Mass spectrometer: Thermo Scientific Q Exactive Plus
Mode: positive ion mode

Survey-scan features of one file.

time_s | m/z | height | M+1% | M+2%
830 | 363.273 | 8.3e5 | - | -
830 | 688.482 | 6.4e5 | - | -
830 | 682.483 | 6.3e5 | 82 | -
830 | 414.786 | 5.9e5 | - | -
830 | 290.268 | 5.0e5 | - | -
831 | 482.404 | 4.3e6 | 24 | -
831 | 512.378 | 3.2e6 | 31 | -
831 | 556.404 | 1.9e6 | - | -
831 | 600.430 | 1.5e6 | - | -
831 | 89.058 | 1.4e6 | - | -
831 | 660.470 | 8.1e5 | 82 | -
831 | 473.307 | 7.6e5 | - | -
831 | 344.279 | 6.0e5 | - | -
831 | 721.453 | 5.0e5 | - | -
832 | 326.196 | 1.8e6 | - | -
832 | 429.282 | 1.3e6 | - | -
832 | 303.180 | 1.2e6 | - | -
832 | 85.100 | 1.2e6 | - | -
832 | 89.060 | 1.1e6 | - | -
832 | 85.101 | 8.9e5 | - | -
832 | 129.987 | 4.8e5 | - | -
833 | 438.378 | 3.7e6 | 29 | -
833 | 723.485 | 1.6e6 | - | -
833 | 676.425 | 9.8e5 | - | -
833 | 638.457 | 8.6e5 | 64 | -
833 | 551.393 | 8.1e5 | - | -
833 | 431.276 | 6.8e5 | - | -
833 | 517.333 | 6.5e5 | - | -
833 | 765.495 | 4.7e5 | - | -
833 | 821.600 | 4.6e5 | - | -
833 | 97.425 | 9.1e5 | - | -
833 | 435.810 | 8.3e5 | - | -
834 | 848.628 | 3.3e6 | 46 | 14
834 | 394.352 | 2.2e6 | - | -
834 | 679.459 | 2.1e6 | 43 | -
834 | 529.380 | 1.5e6 | - | -
834 | 616.443 | 9.9e5 | 66 | -
834 | 138.995 | 6.8e5 | - | -
835 | 635.433 | 3.5e6 | 33 | -
835 | 507.368 | 3.3e6 | 55 | -
835 | 588.372 | 1.8e6 | 37 | -
835 | 424.818 | 1.3e6 | 44 | -
835 | 594.431 | 1.3e6 | 64 | -
835 | 777.574 | 7.9e5 | - | -
835 | 433.331 | 7.5e5 | 42 | -
836 | 686.467 | 1.9e6 | 39 | -
836 | 501.339 | 1.4e6 | - | -
836 | 165.112 | 7.8e5 | - | -
836 | 349.273 | 2.5e6 | 28 | -
836 | 544.346 | 2.0e6 | - | -
836 | 569.425 | 2.0e6 | - | -
836 | 247.242 | 1.8e6 | - | -
837 | 485.355 | 4.5e6 | 53 | -
837 | 525.399 | 4.3e6 | 23 | -
837 | 732.545 | 2.8e6 | 40 | 14
837 | 396.219 | 1.9e6 | 28 | -
837 | 600.431 | 1.5e6 | - | -
837 | 758.524 | 1.1e6 | 49 | -
837 | 97.424 | 6.7e5 | - | -
838 | 457.313 | 3.1e6 | - | -
838 | 500.321 | 2.6e6 | 37 | -
838 | 526.430 | 1.5e6 | - | -
838 | 572.417 | 1.2e6 | 65 | -
838 | 454.829 | 1.2e6 | - | -
838 | 550.906 | 7.7e5 | 56 | -
838 | 623.434 | 7.0e5 | - | -
838 | 278.269 | 5.4e5 | - | -
839 | 556.405 | 3.8e6 | 23 | -
839 | 482.404 | 2.2e6 | - | -
839 | 85.100 | 1.2e6 | - | -
839 | 764.479 | 6.3e5 | - | -
839 | 832.560 | 4.6e5 | - | -
840 | 864.624 | 3.6e6 | 43 | -
840 | 413.287 | 2.4e6 | 27 | -
840 | 394.352 | 1.6e6 | - | -
840 | 774.556 | 1.4e6 | 58 | -
840 | 85.102 | 1.1e6 | - | -
840 | 601.420 | 6.4e5 | - | -
840 | 89.058 | 5.5e5 | - | -
840 | 391.305 | 5.4e5 | - | -
840 | 703.573 | 5.1e5 | 63 | -
840 | 693.474 | 5.0e5 | - | -
840 | 438.378 | 3.6e6 | 30 | -
840 | 432.815 | 2.2e6 | 57 | -
840 | 443.807 | 1.7e6 | 46 | -
840 | 550.404 | 1.5e6 | 29 | -
840 | 165.112 | 1.2e6 | - | -
840 | 846.613 | 9.9e5 | 50 | -
840 | 649.448 | 8.2e5 | - | -
840 | 579.407 | 7.7e5 | 46 | -
840 | 720.452 | 7.2e5 | - | -
840 | 539.383 | 5.9e5 | - | -
840 | 434.802 | 4.9e5 | - | -
841 | 456.295 | 2.6e6 | 26 | -
841 | 461.250 | 1.3e6 | - | -
841 | 346.271 | 7.8e5 | - | -
841 | 99.013 | 5.4e5 | - | -
841 | 432.324 | 5.0e5 | - | -
842 | 410.803 | 2.6e6 | 38 | -
842 | 369.261 | 1.9e6 | - | -
842 | 421.793 | 1.9e6 | 37 | -
842 | 283.224 | 1.5e6 | - | -
842 | 676.425 | 1.4e6 | 38 | -
842 | 528.391 | 1.3e6 | 66 | -
842 | 261.242 | 1.0e6 | - | -
842 | 557.394 | 7.7e5 | 57 | -
842 | 702.498 | 6.1e5 | - | -
842 | 402.289 | 5.9e5 | - | -
842 | 825.552 | 5.5e5 | - | -
843 | 730.493 | 2.1e6 | 40 | -
843 | 506.378 | 1.5e6 | 52 | -
843 | 228.232 | 1.1e6 | - | -
843 | 462.334 | 6.9e5 | - | -
843 | 473.308 | 5.3e5 | - | -
844 | 632.399 | 2.0e6 | 37 | -
844 | 388.789 | 1.0e6 | - | -
844 | 781.526 | 1.0e6 | - | -
844 | 658.472 | 9.1e5 | 46 | -
844 | 535.381 | 7.2e5 | 54 | -
844 | 380.276 | 5.7e5 | - | -
844 | 320.279 | 3.6e6 | - | -
844 | 316.284 | 3.4e6 | - | -
844 | 218.119 | 2.8e6 | 23 | -
844 | 263.237 | 2.3e6 | - | -
844 | 614.446 | 1.4e6 | 34 | -
844 | 605.422 | 1.4e6 | 33 | -
844 | 253.252 | 1.4e6 | - | -
844 | 564.295 | 1.2e6 | - | -
844 | 440.321 | 8.5e5 | - | -
844 | 382.440 | 5.7e5 | 29 | -
845 | 588.373 | 2.9e6 | 32 | -
845 | 737.501 | 1.9e6 | 39 | -
845 | 394.203 | 1.9e6 | 26 | -
845 | 570.420 | 1.8e6 | 33 | -
845 | 81.393 | 1.3e6 | - | -
845 | 429.282 | 8.7e5 | - | -
845 | 715.519 | 5.2e5 | - | -
845 | 81.392 | 4.8e5 | - | -
846 | 513.368 | 7.9e5 | 42 | -
846 | 310.274 | 5.3e5 | - | -
847 | 544.347 | 3.8e6 | 33 | 9
847 | 693.475 | 3.5e6 | 38 | -
847 | 818.582 | 3.2e6 | 46 | -
847 | 558.447 | 2.3e6 | - | -
847 | 561.396 | 1.9e6 | - | -
847 | 671.493 | 1.2e6 | 40 | -
847 | 484.365 | 1.0e6 | 57 | -
847 | 507.367 | 8.3e5 | 69 | -
847 | 430.295 | 5.9e5 | - | -
847 | 491.355 | 5.7e5 | 67 | -
847 | 380.300 | 3.0e6 | - | -
847 | 549.302 | 6.6e5 | - | -
848 | 485.355 | 1.5e6 | 49 | -
848 | 598.451 | 1.2e6 | - | -
848 | 774.556 | 7.0e5 | - | -
849 | 463.342 | 2.8e6 | 56 | -
849 | 627.467 | 1.9e6 | - | -
849 | 200.201 | 1.3e6 | - | -
849 | 689.491 | 6.1e5 | 76 | -
849 | 665.423 | 5.7e5 | - | -
849 | 711.504 | 5.0e5 | 41 | -
850 | 505.276 | 1.7e6 | - | -
850 | 730.529 | 1.6e6 | 38 | -
850 | 492.362 | 9.6e5 | - | -
850 | 336.274 | 9.4e5 | - | -
850 | 99.013 | 7.1e5 | - | -
850 | 485.288 | 4.9e5 | - | -
851 | 583.440 | 3.6e6 | 32 | -
851 | 554.425 | 2.7e6 | - | -
851 | 394.316 | 1.8e6 | 19 | -
851 | 612.482 | 1.0e6 | - | -
851 | 399.271 | 9.3e5 | - | -
851 | 463.377 | 6.1e5 | 32 | -
851 | 864.623 | 5.7e5 | - | -
851 | 686.503 | 3.6e6 | 33 | -
851 | 427.356 | 3.4e6 | 30 | -
851 | 441.329 | 3.2e6 | 41 | -
851 | 482.368 | 2.5e6 | 25 | -
851 | 617.437 | 2.3e6 | 31 | -
851 | 438.342 | 2.0e6 | 28 | -
851 | 165.091 | 1.8e6 | - | -
851 | 614.446 | 1.6e6 | - | -
851 | 146.980 | 1.2e6 | - | -
851 | 744.509 | 1.2e6 | 47 | -
851 | 109.521 | 9.1e5 | - | -
851 | 667.479 | 8.1e5 | 65 | -
851 | 645.465 | 7.8e5 | 84 | -
851 | 443.297 | 6.9e5 | - | -
851 | 595.456 | 6.9e5 | - | -
851 | 487.322 | 5.0e5 | - | -
852 | 113.963 | 4.3e6 | - | -
852 | 445.367 | 3.9e6 | 30 | -
852 | 820.597 | 1.9e6 | 56 | -
852 | 163.990 | 1.8e6 | - | -
852 | 584.472 | 1.6e6 | - | -
852 | 464.830 | 1.3e6 | 62 | -
852 | 174.128 | 8.7e5 | - | -
852 | 419.316 | 8.5e5 | - | -
852 | 816.565 | 8.4e5 | 40 | -
852 | 577.370 | 7.6e5 | - | -
